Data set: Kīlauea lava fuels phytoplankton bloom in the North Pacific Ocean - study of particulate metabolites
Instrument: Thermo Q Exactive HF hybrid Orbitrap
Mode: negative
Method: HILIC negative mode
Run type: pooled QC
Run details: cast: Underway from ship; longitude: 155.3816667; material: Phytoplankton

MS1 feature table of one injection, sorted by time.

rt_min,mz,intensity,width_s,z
14.08,109.0397,2.8e5,6,-
14.08,133.0174,1.3e5,24,-
14.11,264.9432,9.8e4,22,-
14.12,116.9334,1.9e5,72,-
14.12,85.0283,7.9e4,8,-
14.12,87.0076,7.7e4,21,-
14.12,212.8725,6.8e4,10,-
14.14,214.0809,2.6e5,30,-
14.14,143.1069,2.0e5,193,-
14.15,212.8344,1.2e5,19,-
14.15,138.0188,7.9e4,12,-
14.17,60.9566,2.2e5,41,-
14.17,171.1384,1.2e5,94,-
14.20,98.0237,8.6e4,15,-
14.20,193.9727,7.5e4,16,-
14.20,117.9277,6.6e4,8,-
14.25,114.9352,3.2e5,16,-
14.26,229.4276,6.5e4,8,-
14.26,162.9762,6.3e4,14,-
14.28,61.0269,1.4e5,11,-
14.31,60.9570,1.7e5,5,-
14.31,174.9405,1.5e5,118,-
14.31,222.9299,1.2e5,78,-
14.31,370.8595,6.2e4,6,-
14.32,227.7415,1.1e5,19,-
14.32,164.9388,1.0e5,50,-
14.34,223.0458,2.4e5,8,-
14.36,107.0352,2.6e5,11,-
14.37,161.9794,8.7e4,6,-
14.37,190.9183,8.0e4,18,-
14.37,264.9432,7.2e4,16,-
14.39,211.2815,6.7e4,6,-
14.40,61.0040,1.4e5,6,-
14.40,117.9277,8.1e4,9,-
14.40,306.8970,7.7e4,7,-
14.40,129.0547,6.9e4,15,-
14.42,228.9274,6.6e4,8,-
14.45,250.9630,6.9e4,10,-
14.45,250.9227,6.7e4,16,-
14.46,61.0170,2.0e5,12,-
14.46,61.0360,1.6e5,13,-
14.46,140.9647,9.2e4,21,-
14.46,154.9466,8.1e4,10,-
14.46,112.9846,5.9e4,6,-
14.48,60.9669,1.7e5,9,-
14.48,118.9653,1.6e5,35,-
14.48,85.0284,9.5e4,14,-
14.48,117.0183,6.6e4,22,-
14.49,105.9349,1.6e5,6,-
14.49,60.9738,1.1e5,6,-
14.49,133.0174,1.1e5,8,-
14.49,129.0911,9.8e4,56,-
14.51,259.0228,8.3e4,13,-
14.55,149.0083,2.1e5,3,-
14.62,550.7439,3.2e5,14,-
14.65,157.1226,2.3e5,214,-
14.72,194.2281,3.0e5,11,-
14.72,96.9231,2.8e5,7,-
14.72,96.9947,2.7e5,13,-
14.75,264.8999,1.7e5,15,-
14.80,180.9120,3.3e5,27,-
14.81,61.0359,2.1e5,18,-
14.83,435.8018,3.0e5,22,-
14.88,352.8117,2.8e5,18,-
14.88,60.9567,2.3e5,28,-
14.89,60.9474,2.2e5,6,-
14.89,434.8162,1.6e5,6,-
14.95,93.0333,2.7e5,12,-
14.97,214.0799,2.9e5,33,-
14.97,61.0169,2.4e5,14,-
15.02,272.8550,3.3e5,13,-
15.02,274.8878,1.9e5,11,-
15.05,154.9054,1.7e5,16,-
15.05,154.9127,1.6e5,12,-
15.05,97.0475,1.6e5,6,-
15.05,333.8385,1.4e5,15,-
15.05,88.0028,1.2e5,17,-
15.06,227.7372,2.2e5,15,-
15.06,141.0005,1.9e5,13,-
15.09,61.0270,2.3e5,36,-
15.09,179.8822,1.5e5,9,-
15.09,237.1244,1.3e5,7,-
15.11,60.9474,2.1e5,19,-
15.11,214.0812,2.0e5,10,-
15.11,385.8180,1.1e5,8,-
15.13,196.8849,3.3e5,14,-
15.13,107.0352,2.9e5,17,-
15.14,325.8495,1.9e5,9,-
15.14,326.8483,1.2e5,11,-
15.14,334.8367,7.1e4,6,-
15.16,346.8722,3.2e5,39,-
15.16,176.9325,1.7e5,18,-
15.16,87.0076,6.5e4,5,-
15.17,61.0359,1.8e5,11,-
15.17,60.9666,1.5e5,9,-
15.19,61.0169,1.9e5,13,-
15.20,218.9441,1.6e5,5,-
15.20,287.8504,1.3e5,19,-
15.20,175.9363,8.8e4,6,-
15.20,91.0290,7.9e4,15,-
15.22,252.9149,2.8e5,6,-
15.22,89.0233,9.2e4,13,-
15.22,107.9331,7.8e4,10,-
15.23,214.8326,8.1e4,8,-
15.25,92.9588,1.2e5,28,-
15.25,285.8540,1.0e5,5,-
15.25,98.9656,6.4e4,9,-
15.27,99.9246,8.0e4,8,-
15.28,214.0806,2.6e5,11,-
15.28,284.8553,1.1e5,9,-
15.28,376.8148,6.3e4,8,-
15.30,165.0187,1.2e5,36,-
15.30,138.0187,1.1e5,17,-
15.30,149.0083,8.1e4,9,-
15.31,60.9669,1.3e5,5,-
15.33,252.9213,1.4e5,86,-
15.33,61.0109,1.1e5,9,-
15.33,85.0283,6.0e4,18,-
15.35,80.9157,2.7e5,137,-
15.35,61.0052,9.1e4,11,-
15.36,129.0911,9.3e4,16,-
15.36,254.9188,8.1e4,34,-
15.36,88.0029,7.1e4,7,-
15.38,130.9827,7.9e4,17,-
15.39,61.0271,1.9e5,16,-
15.42,103.0389,5.7e4,14,-
15.44,348.8700,2.7e5,40,-
15.44,117.0183,1.3e5,21,-
15.44,115.0390,1.1e5,24,-
15.44,84.0080,6.8e4,7,-
15.47,61.0172,1.4e5,8,-
15.47,132.0558,1.3e5,10,-
15.47,270.0661,8.3e4,12,-
15.48,166.0537,3.3e5,238,-
15.48,194.9305,2.9e5,51,-
15.48,117.0911,6.6e4,19,-
15.48,129.0547,6.0e4,7,-
15.52,562.8747,9.2e4,8,-
15.53,61.0091,1.1e5,17,-
15.55,227.7355,1.2e5,34,-
15.56,268.8990,1.4e5,42,-
15.56,121.0509,9.6e4,7,-
15.58,210.9720,1.1e5,13,-
15.58,256.2366,7.8e4,38,-
15.58,283.6296,7.6e4,28,-
15.59,107.0352,3.1e5,8,-
15.59,128.9670,1.2e5,18,-
15.59,88.0029,8.3e4,19,-
15.59,87.0076,6.2e4,11,-
15.61,114.9351,3.2e5,7,-
15.61,88.9869,2.0e5,17,-
15.62,109.0397,2.6e5,5,-
15.62,132.0558,1.2e5,7,-
15.62,199.1700,1.0e5,25,-
15.64,89.0233,9.1e4,20,-
15.65,211.2817,5.4e4,9,-
15.67,115.0754,2.6e5,59,-
15.69,101.0233,1.3e5,4,-
15.69,60.9739,1.0e5,10,-
15.69,84.0079,7.4e4,6,-
15.70,61.0270,2.2e5,26,-
15.70,61.0367,8.3e4,7,-
15.75,121.0509,1.3e5,9,-
15.75,130.0402,7.1e4,8,-
15.76,214.0805,2.6e5,43,-
15.76,140.9647,8.1e4,28,-
15.78,212.8724,5.1e4,8,-
15.79,61.0018,2.9e5,9,-
15.79,109.0397,2.0e5,7,-
15.79,60.9571,1.8e5,7,-
15.79,145.0511,1.2e5,6,-
15.84,227.7360,1.3e5,125,-
15.84,60.9762,1.0e5,9,-
15.87,165.0187,1.1e5,8,-
15.87,135.9818,7.3e4,9,-
15.89,160.8920,1.3e5,17,-
15.89,61.0052,1.0e5,9,-
15.89,98.9659,7.5e4,6,-
15.89,164.8948,6.9e4,18,-
15.90,237.8714,3.3e5,26,-
15.90,234.8722,2.4e5,29,-
15.90,242.8731,1.8e5,22,-
15.90,236.8706,1.8e5,29,-
15.90,239.8713,1.8e5,32,-
15.90,60.9743,9.2e4,14,-
15.92,238.8701,3.2e5,27,-
15.92,162.8928,1.7e5,16,-
15.92,161.8934,6.6e4,7,-
15.93,159.8932,1.2e5,17,-
15.93,190.9184,9.7e4,49,-
15.95,214.0804,2.6e5,40,-
15.95,87.0076,8.2e4,16,-
15.97,107.0352,2.2e5,9,-
15.97,109.0397,2.2e5,4,-
15.97,132.0558,1.5e5,8,-
15.97,156.8942,1.3e5,9,-
15.97,91.0288,1.1e5,7,-
15.98,60.9670,1.5e5,11,-
16.01,61.0057,9.9e4,20,-
16.03,89.0232,7.5e4,31,-
